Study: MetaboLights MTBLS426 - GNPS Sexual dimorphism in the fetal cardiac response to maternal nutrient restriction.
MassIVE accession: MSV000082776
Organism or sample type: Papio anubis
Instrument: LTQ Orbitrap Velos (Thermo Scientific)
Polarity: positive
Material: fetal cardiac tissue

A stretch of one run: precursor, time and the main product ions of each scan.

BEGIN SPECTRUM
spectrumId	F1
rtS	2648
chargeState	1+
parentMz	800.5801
183.9636 = 100.0
641.5363 = 4.8
659.6662 = 11.7
741.5307 = 4.6
764.6788 = 5.3
782.6383 = 79.1
END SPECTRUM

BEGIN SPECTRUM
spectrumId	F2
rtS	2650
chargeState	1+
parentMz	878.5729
577.5020 = 24.6
588.5439 = 23.8
594.5073 = 31.4
656.0588 = 34.2
666.6633 = 29.1
737.8887 = 35.2
789.0027 = 29.7
791.6663 = 27.5
819.8116 = 31.2
820.6862 = 25.3
835.7224 = 33.8
846.6490 = 31.5
850.7998 = 24.1
860.6553 = 100.0
END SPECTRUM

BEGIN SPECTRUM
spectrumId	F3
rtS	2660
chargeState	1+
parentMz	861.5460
499.4268 = 7.8
579.4438 = 12.7
581.0604 = 11.7
601.6307 = 100.0
609.5576 = 7.8
676.6622 = 23.3
717.5958 = 8.7
744.5961 = 11.6
785.8636 = 9.1
801.4680 = 22.5
802.6647 = 16.2
825.8788 = 9.4
843.6847 = 43.1
844.7025 = 23.1
END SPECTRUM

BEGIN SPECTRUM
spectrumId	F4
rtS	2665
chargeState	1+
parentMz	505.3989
209.2589 = 11.7
283.1698 = 15.6
335.3922 = 12.9
337.3224 = 24.1
339.3083 = 14.2
445.5060 = 11.7
447.3358 = 18.6
451.0458 = 25.5
459.5473 = 33.8
469.5254 = 24.5
487.5309 = 100.0
488.5625 = 32.3
489.4060 = 22.9
497.0396 = 33.8
END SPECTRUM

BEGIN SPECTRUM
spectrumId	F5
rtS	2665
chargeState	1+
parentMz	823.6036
123.1168 = 11.3
184.0733 = 6.4
202.1075 = 10.2
283.2633 = 6.1
284.1855 = 17.2
324.2171 = 4.7
340.3211 = 100.0
366.3367 = 6.2
402.2122 = 8.7
623.4992 = 33.6
823.6048 = 34.6
END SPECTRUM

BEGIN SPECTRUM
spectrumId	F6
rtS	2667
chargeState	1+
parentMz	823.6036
283.2788 = 9.6
284.1821 = 18.8
340.3596 = 68.8
402.2979 = 16.0
567.4695 = 7.5
583.6011 = 4.8
623.6230 = 100.0
649.7188 = 4.4
705.7164 = 17.9
723.6849 = 16.5
764.7265 = 7.0
END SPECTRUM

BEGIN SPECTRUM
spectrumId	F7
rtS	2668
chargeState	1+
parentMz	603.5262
163.1633 = 29.6
189.1986 = 27.1
264.2448 = 60.4
269.2914 = 34.7
319.3092 = 98.1
320.3752 = 100.0
321.3237 = 98.0
361.3339 = 37.1
523.0365 = 25.2
527.6136 = 31.6
528.7461 = 49.4
529.8024 = 30.9
585.6500 = 84.0
586.7756 = 31.5
END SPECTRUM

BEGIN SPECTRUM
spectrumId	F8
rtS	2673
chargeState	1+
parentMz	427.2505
179.0011 = 11.4
180.9803 = 5.8
194.9960 = 20.8
197.0116 = 11.3
210.9909 = 17.8
213.0065 = 7.6
229.0015 = 13.3
247.0636 = 14.1
263.0587 = 18.7
265.0744 = 19.5
279.0536 = 8.8
279.0898 = 10.7
281.0691 = 10.8
427.2515 = 100.0
END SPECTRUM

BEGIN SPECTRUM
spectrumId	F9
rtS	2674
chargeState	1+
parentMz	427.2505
165.0137 = 10.6
178.9521 = 59.6
194.9488 = 49.8
210.9892 = 14.3
247.0471 = 97.4
261.0386 = 97.9
263.0352 = 53.5
265.0202 = 21.6
269.1724 = 22.8
277.0850 = 31.5
279.1570 = 49.6
329.1653 = 100.0
345.1469 = 27.0
347.2256 = 46.9
END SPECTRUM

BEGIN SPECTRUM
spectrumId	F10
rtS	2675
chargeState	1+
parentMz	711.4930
319.2856 = 24.3
393.4191 = 100.0
468.9925 = 20.7
469.6971 = 10.5
570.6660 = 13.9
613.4475 = 9.8
651.5162 = 10.4
652.9040 = 14.0
653.7139 = 49.0
668.6021 = 9.5
689.0157 = 21.1
693.6752 = 94.7
694.7406 = 22.0
702.5216 = 13.0
END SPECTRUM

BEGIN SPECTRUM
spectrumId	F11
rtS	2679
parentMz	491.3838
155.1277 = 16.4
291.3575 = 12.3
319.2474 = 14.0
361.2937 = 12.9
387.4401 = 12.3
431.4088 = 50.0
459.5310 = 60.5
472.1776 = 48.3
473.5169 = 100.0
474.4275 = 46.8
475.5693 = 17.2
479.1557 = 40.3
482.0773 = 17.6
483.1353 = 23.4
END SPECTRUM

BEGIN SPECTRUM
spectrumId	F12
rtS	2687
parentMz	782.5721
184.0065 = 100.0
544.4732 = 18.1
599.6885 = 12.0
641.6230 = 95.9
697.6591 = 11.2
723.0429 = 7.7
723.6618 = 74.0
764.6456 = 44.0
END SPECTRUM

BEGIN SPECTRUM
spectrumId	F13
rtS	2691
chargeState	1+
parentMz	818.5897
184.0887 = 10.4
633.7819 = 7.4
678.7651 = 7.2
718.6753 = 6.2
759.5492 = 7.8
782.7395 = 9.7
784.7015 = 29.4
800.7285 = 100.0
END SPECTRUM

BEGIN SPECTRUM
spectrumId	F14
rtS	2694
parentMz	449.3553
83.1178 = 11.2
99.1064 = 28.7
139.9928 = 7.2
141.0605 = 93.5
142.0929 = 83.2
143.1047 = 18.2
149.0956 = 7.1
166.9860 = 5.7
290.2500 = 60.2
291.2156 = 69.1
307.3477 = 22.7
308.2786 = 93.6
309.2346 = 100.0
431.5026 = 21.5
END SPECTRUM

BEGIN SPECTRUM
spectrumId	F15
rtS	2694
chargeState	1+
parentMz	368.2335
297.1483 = 7.9
312.1709 = 11.5
340.2354 = 4.2
353.2111 = 100.0
368.2341 = 82.0
END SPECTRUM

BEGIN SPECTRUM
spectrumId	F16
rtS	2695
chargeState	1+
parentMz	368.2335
256.1689 = 5.5
311.0698 = 13.1
312.1986 = 78.8
313.1926 = 6.5
340.2850 = 19.2
350.2759 = 11.8
353.2614 = 100.0
354.3333 = 14.1
END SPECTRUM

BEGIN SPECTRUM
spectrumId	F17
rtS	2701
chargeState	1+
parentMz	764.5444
183.9909 = 25.8
375.2730 = 57.4
390.2939 = 16.8
401.4027 = 14.6
498.4784 = 14.5
501.5173 = 12.0
512.5320 = 12.8
623.5843 = 82.1
640.6592 = 18.2
705.6384 = 50.8
721.6569 = 17.6
730.3873 = 15.1
746.7292 = 100.0
755.5068 = 12.8
END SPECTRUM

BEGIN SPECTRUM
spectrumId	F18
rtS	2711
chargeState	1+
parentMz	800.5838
183.9671 = 100.0
341.3721 = 7.8
573.5811 = 8.8
641.6335 = 7.7
659.5704 = 19.2
696.4572 = 7.9
741.6207 = 6.9
757.5208 = 9.1
764.6248 = 7.2
766.6740 = 4.3
782.6168 = 93.8
783.6511 = 4.9
END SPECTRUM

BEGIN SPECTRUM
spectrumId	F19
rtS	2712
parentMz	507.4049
173.0329 = 9.4
188.9618 = 9.2
225.0394 = 13.2
243.0971 = 13.7
271.1003 = 38.7
279.3112 = 11.7
434.4991 = 12.5
438.4199 = 9.3
447.4044 = 29.5
448.4207 = 18.1
449.3375 = 13.4
489.5315 = 100.0
490.6573 = 41.1
495.5287 = 9.7
END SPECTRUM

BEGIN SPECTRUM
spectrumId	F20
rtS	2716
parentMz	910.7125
533.6265 = 13.8
575.2858 = 11.8
612.4726 = 12.2
627.5957 = 13.3
650.5759 = 29.5
651.7462 = 12.0
668.7854 = 16.5
791.5923 = 100.0
795.4188 = 13.9
823.5953 = 12.3
825.5243 = 50.0
826.6443 = 14.1
874.5724 = 14.7
892.6498 = 18.3
END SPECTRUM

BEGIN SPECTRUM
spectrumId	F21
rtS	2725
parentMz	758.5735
184.0077 = 84.0
264.0909 = 5.0
495.4738 = 14.8
520.4822 = 4.7
535.5339 = 13.7
617.5857 = 100.0
658.4631 = 6.4
740.6714 = 15.5
END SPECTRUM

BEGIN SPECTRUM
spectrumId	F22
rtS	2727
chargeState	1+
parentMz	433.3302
85.0343 = 27.7
127.0810 = 61.7
141.0753 = 56.3
149.0492 = 51.8
275.1733 = 87.5
289.2436 = 100.0
293.2997 = 22.1
307.3151 = 21.4
321.0178 = 12.5
323.0316 = 6.3
415.5067 = 13.8
416.4112 = 17.4
END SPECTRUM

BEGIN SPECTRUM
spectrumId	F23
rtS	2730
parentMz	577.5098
164.2103 = 32.0
176.1537 = 29.1
177.1276 = 30.2
239.2820 = 94.4
240.2222 = 73.5
263.2722 = 100.0
264.2653 = 85.9
320.2988 = 91.6
321.3480 = 44.3
503.6155 = 46.4
520.6313 = 25.4
559.5923 = 69.1
560.6187 = 33.9
569.2963 = 44.7
END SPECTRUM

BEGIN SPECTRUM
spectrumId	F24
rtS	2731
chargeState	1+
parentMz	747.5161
184.0439 = 93.7
362.3822 = 15.6
364.1397 = 25.6
463.0732 = 17.0
575.6158 = 100.0
593.7163 = 17.1
606.6581 = 72.0
623.6466 = 75.4
649.6646 = 87.2
689.3566 = 16.5
697.9288 = 15.5
704.6811 = 17.7
729.7650 = 55.5
730.7174 = 17.7
END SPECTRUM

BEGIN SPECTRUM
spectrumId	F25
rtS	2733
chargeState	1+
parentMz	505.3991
277.2028 = 23.8
283.2650 = 31.0
310.9204 = 19.4
393.4411 = 32.8
417.1722 = 20.9
442.1456 = 28.3
444.3597 = 32.1
445.6806 = 59.1
450.5495 = 18.8
465.8459 = 49.0
487.5280 = 65.5
488.5237 = 32.9
497.5095 = 67.1
505.3966 = 100.0
END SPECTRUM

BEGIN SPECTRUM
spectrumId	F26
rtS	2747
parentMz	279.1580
149.1212 = 28.3
167.1309 = 32.2
205.1547 = 100.0
207.1431 = 4.4
262.3152 = 8.0
END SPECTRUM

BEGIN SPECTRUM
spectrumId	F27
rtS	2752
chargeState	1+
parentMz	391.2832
71.0406 = 15.7
113.0281 = 26.5
148.9542 = 100.0
166.9849 = 23.2
261.0493 = 12.8
279.1271 = 86.4
END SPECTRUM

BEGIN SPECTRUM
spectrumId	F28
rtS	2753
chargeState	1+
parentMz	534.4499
135.1556 = 13.6
220.2657 = 14.1
366.3938 = 22.4
417.3591 = 13.5
423.3099 = 15.0
447.4225 = 38.8
452.4179 = 28.1
457.7776 = 16.9
476.8358 = 26.8
479.4029 = 72.5
499.5215 = 19.7
516.6500 = 100.0
517.7142 = 47.8
526.2105 = 39.4
END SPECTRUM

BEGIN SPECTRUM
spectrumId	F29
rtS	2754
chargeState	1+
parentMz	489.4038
317.3893 = 6.3
397.4583 = 4.8
431.4489 = 100.0
433.3610 = 8.6
459.0007 = 5.3
471.5356 = 43.0
472.5302 = 11.0
479.8619 = 4.0
END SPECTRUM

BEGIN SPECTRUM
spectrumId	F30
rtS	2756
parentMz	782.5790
183.9724 = 14.3
341.3011 = 6.1
559.5113 = 53.0
641.5859 = 100.0
682.5300 = 12.0
723.5627 = 13.4
764.5910 = 24.9
END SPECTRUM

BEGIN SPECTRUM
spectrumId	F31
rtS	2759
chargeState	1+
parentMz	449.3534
100.1122 = 6.7
149.0232 = 100.0
150.0268 = 79.0
151.0280 = 23.4
199.7751 = 6.1
246.2780 = 6.8
309.0591 = 6.4
END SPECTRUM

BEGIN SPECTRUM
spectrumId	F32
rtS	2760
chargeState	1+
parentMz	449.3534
85.0552 = 34.1
86.0412 = 16.0
99.0758 = 26.9
100.0383 = 13.8
141.0557 = 93.4
142.0517 = 76.7
143.0930 = 19.5
289.1687 = 43.8
290.1376 = 100.0
291.1454 = 93.9
307.3080 = 6.4
308.1984 = 26.8
309.2085 = 34.1
431.4290 = 9.3
END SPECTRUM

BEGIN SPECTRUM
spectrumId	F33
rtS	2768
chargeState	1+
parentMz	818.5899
183.9843 = 19.1
633.7000 = 11.3
677.5835 = 5.6
678.6410 = 20.3
698.7523 = 4.4
759.6859 = 12.0
775.6816 = 6.9
782.7063 = 10.5
784.6911 = 33.4
800.7130 = 100.0
818.5935 = 16.1
END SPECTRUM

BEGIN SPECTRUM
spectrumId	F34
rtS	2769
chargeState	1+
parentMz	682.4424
244.1858 = 13.3
262.2765 = 9.6
341.3889 = 25.4
342.2142 = 44.9
360.1794 = 18.8
398.2345 = 47.4
416.2321 = 100.0
417.3316 = 8.9
541.6734 = 5.9
584.6349 = 33.5
585.7064 = 4.5
602.6124 = 4.2
664.6378 = 9.4
END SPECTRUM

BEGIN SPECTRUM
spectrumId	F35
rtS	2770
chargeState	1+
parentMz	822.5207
120.9660 = 10.7
164.0082 = 15.5
184.0730 = 93.1
443.2524 = 9.2
593.4169 = 59.7
639.4948 = 42.7
663.4963 = 27.6
681.5054 = 100.0
691.3937 = 32.9
699.5162 = 11.8
716.4254 = 10.1
734.4366 = 18.3
763.4893 = 9.0
779.4833 = 15.2
END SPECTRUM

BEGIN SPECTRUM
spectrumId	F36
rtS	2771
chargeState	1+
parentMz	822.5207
184.0153 = 4.7
663.6255 = 7.3
681.6860 = 27.1
699.6398 = 8.5
704.5317 = 11.3
733.6705 = 7.6
734.5920 = 100.0
761.6151 = 9.7
763.5656 = 27.5
779.5820 = 44.6
786.6947 = 15.9
788.6511 = 5.4
804.6647 = 67.6
805.6940 = 11.0
END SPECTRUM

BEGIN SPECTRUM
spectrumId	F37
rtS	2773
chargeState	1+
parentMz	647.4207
535.4426 = 11.2
591.4800 = 100.0
592.5585 = 5.5
END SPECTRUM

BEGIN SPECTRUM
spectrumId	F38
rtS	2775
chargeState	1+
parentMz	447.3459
85.0336 = 19.6
99.0250 = 18.8
141.0286 = 69.6
289.0626 = 100.0
307.1737 = 22.7
END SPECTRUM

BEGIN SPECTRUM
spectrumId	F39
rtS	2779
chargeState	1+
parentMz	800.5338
184.0351 = 100.0
439.5127 = 4.6
617.7239 = 5.8
641.7200 = 7.9
659.7479 = 10.5
682.6088 = 11.8
741.6003 = 9.2
757.6888 = 5.5
764.8098 = 9.8
782.6859 = 91.7
END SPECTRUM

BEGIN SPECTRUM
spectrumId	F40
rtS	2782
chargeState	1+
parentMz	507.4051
225.0528 = 19.6
241.0352 = 6.7
271.1846 = 7.9
341.7263 = 10.9
404.1829 = 10.3
417.1003 = 13.0
448.4362 = 10.6
449.4741 = 9.9
450.4488 = 6.5
454.8525 = 20.3
462.5417 = 8.0
475.2958 = 13.0
489.4231 = 100.0
490.5009 = 27.9
END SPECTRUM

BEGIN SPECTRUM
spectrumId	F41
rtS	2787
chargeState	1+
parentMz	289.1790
106.0575 = 55.4
107.0833 = 64.0
123.1057 = 12.6
143.0972 = 46.4
165.1046 = 10.6
186.0881 = 21.4
187.1294 = 14.6
191.2165 = 27.9
203.1538 = 27.6
227.2755 = 15.4
231.2922 = 13.7
253.2060 = 77.6
271.2403 = 63.9
272.2469 = 100.0
END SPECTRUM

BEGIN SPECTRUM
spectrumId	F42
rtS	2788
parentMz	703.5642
183.9989 = 100.0
185.0314 = 24.8
186.0282 = 15.0
685.6516 = 21.3
END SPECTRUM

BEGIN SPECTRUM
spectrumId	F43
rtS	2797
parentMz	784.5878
183.9933 = 100.0
599.6069 = 67.8
601.6655 = 4.1
641.7485 = 10.4
642.6958 = 7.1
643.6161 = 89.1
724.6574 = 11.6
725.5939 = 23.6
726.4944 = 4.1
766.6883 = 20.5
END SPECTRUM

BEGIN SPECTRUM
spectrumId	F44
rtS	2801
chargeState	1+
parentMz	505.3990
151.1682 = 32.4
179.1875 = 20.2
223.0658 = 11.1
254.7569 = 10.1
277.2702 = 13.7
285.1811 = 10.0
351.2137 = 9.8
417.5021 = 13.5
429.4903 = 10.7
447.4680 = 40.3
470.5768 = 10.7
478.5285 = 9.8
487.5612 = 55.9
496.8582 = 100.0
END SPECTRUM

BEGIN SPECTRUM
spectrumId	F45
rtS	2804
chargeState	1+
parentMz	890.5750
608.5720 = 21.0
618.6837 = 16.3
705.8394 = 24.8
723.7193 = 32.9
790.9284 = 17.1
803.7410 = 64.3
805.8254 = 57.8
817.3855 = 18.2
830.7534 = 19.7
831.6964 = 44.0
839.3679 = 16.3
847.0424 = 24.1
854.7385 = 22.4
872.8562 = 100.0
END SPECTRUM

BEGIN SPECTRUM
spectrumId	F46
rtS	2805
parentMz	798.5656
184.0498 = 26.2
459.3354 = 21.4
460.3133 = 17.8
657.6519 = 11.6
739.6788 = 10.3
762.7740 = 16.7
764.7453 = 23.1
780.6998 = 100.0
END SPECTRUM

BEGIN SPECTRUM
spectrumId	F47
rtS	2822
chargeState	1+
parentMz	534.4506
349.3937 = 21.7
387.2111 = 21.9
480.4290 = 23.9
490.4194 = 37.3
492.6615 = 30.2
493.7072 = 48.8
498.6605 = 27.6
499.7320 = 18.3
502.9224 = 61.6
516.6278 = 99.9
517.5061 = 100.0
518.4996 = 21.2
526.1401 = 65.7
528.9661 = 22.6
END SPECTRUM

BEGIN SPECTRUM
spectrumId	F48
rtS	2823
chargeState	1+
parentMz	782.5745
184.0141 = 38.3
264.1074 = 4.0
519.4648 = 13.4
559.5253 = 5.4
599.6738 = 5.7
641.6053 = 100.0
723.5599 = 32.9
764.6199 = 27.3
END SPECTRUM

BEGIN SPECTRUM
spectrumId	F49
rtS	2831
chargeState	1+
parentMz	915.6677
219.1666 = 5.6
236.1466 = 5.1
246.7900 = 4.4
286.9900 = 22.0
309.2032 = 5.1
435.7321 = 5.2
469.3281 = 100.0
471.9766 = 4.7
659.5624 = 5.5
END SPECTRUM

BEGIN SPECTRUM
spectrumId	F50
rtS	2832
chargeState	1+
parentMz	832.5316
95.0853 = 8.4
120.9661 = 4.9
124.9999 = 7.2
184.0732 = 100.0
207.9980 = 13.7
341.3053 = 25.1
395.3140 = 4.3
439.3415 = 24.4
END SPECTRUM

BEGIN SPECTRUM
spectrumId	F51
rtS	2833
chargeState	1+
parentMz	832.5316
184.0969 = 8.1
304.2296 = 9.5
341.3340 = 27.3
439.4396 = 100.0
485.4576 = 8.3
562.5317 = 10.3
580.5070 = 17.5
626.4925 = 12.0
640.4218 = 7.8
647.6705 = 11.9
742.7085 = 7.0
745.7399 = 10.4
773.6459 = 17.5
814.6973 = 15.9
END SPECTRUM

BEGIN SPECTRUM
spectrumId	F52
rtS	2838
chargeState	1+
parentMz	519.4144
265.2674 = 6.0
278.0960 = 39.5
279.1953 = 26.3
443.2993 = 10.5
459.4419 = 15.7
483.4911 = 4.9
484.7163 = 4.4
487.2102 = 5.1
491.5591 = 5.0
501.5388 = 100.0
502.4810 = 8.2
503.3559 = 4.9
507.7964 = 4.3
511.1122 = 6.5
END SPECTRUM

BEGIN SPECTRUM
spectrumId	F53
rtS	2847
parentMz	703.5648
183.9792 = 100.0
184.9969 = 23.4
185.9311 = 9.3
685.6632 = 17.3
END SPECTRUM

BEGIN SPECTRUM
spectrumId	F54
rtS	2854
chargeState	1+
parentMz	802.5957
183.9770 = 38.4
516.4557 = 5.8
518.5318 = 4.7
534.4658 = 18.5
563.4866 = 6.2
661.6862 = 5.5
702.6412 = 5.0
743.5709 = 5.5
766.8209 = 7.3
768.7542 = 30.9
784.7063 = 100.0
785.6833 = 5.7
END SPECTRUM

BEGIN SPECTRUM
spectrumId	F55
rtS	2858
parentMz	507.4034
225.0514 = 9.3
241.0106 = 11.1
243.1184 = 7.3
307.2999 = 11.0
308.3274 = 17.6
321.3058 = 6.5
322.3289 = 8.3
448.2635 = 10.0
449.6556 = 7.0
454.8023 = 6.0
462.4574 = 100.0
489.5681 = 67.3
490.7027 = 9.9
498.4416 = 7.6
END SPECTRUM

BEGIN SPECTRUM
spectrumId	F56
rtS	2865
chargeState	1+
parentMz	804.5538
184.0396 = 100.0
444.4642 = 8.1
619.7313 = 8.9
621.7430 = 7.5
663.6942 = 12.6
745.6033 = 57.7
746.6146 = 5.4
761.7653 = 12.0
786.7059 = 80.4
787.6837 = 6.6
END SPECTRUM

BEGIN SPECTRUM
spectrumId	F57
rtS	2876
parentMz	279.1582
133.1075 = 5.5
148.9597 = 40.2
166.9385 = 41.2
187.2249 = 10.4
205.0356 = 100.0
219.0762 = 12.5
261.2575 = 29.8
END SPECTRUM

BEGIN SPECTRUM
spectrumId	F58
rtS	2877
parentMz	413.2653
183.9922 = 11.8
189.0230 = 6.6
268.2294 = 5.9
301.1429 = 100.0
302.1653 = 16.2
313.2043 = 4.7
339.3174 = 5.0
353.2205 = 9.9
369.3031 = 4.1
394.7120 = 9.3
395.4314 = 27.6
396.4047 = 7.9
END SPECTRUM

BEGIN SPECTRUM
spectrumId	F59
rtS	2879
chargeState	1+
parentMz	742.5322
184.0258 = 53.9
264.0595 = 6.9
277.2194 = 5.5
351.2065 = 100.0
374.1698 = 8.0
392.4036 = 26.9
474.3502 = 42.0
479.4543 = 26.8
502.4091 = 6.1
514.4844 = 10.3
519.4783 = 30.0
601.5882 = 50.6
642.4151 = 23.3
724.5984 = 61.3
END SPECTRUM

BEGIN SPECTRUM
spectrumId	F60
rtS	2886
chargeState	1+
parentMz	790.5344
183.9770 = 10.7
392.3343 = 4.0
399.2643 = 13.9
520.3804 = 100.0
605.5978 = 35.7
649.5761 = 13.8
758.7371 = 13.2
772.7300 = 9.9
END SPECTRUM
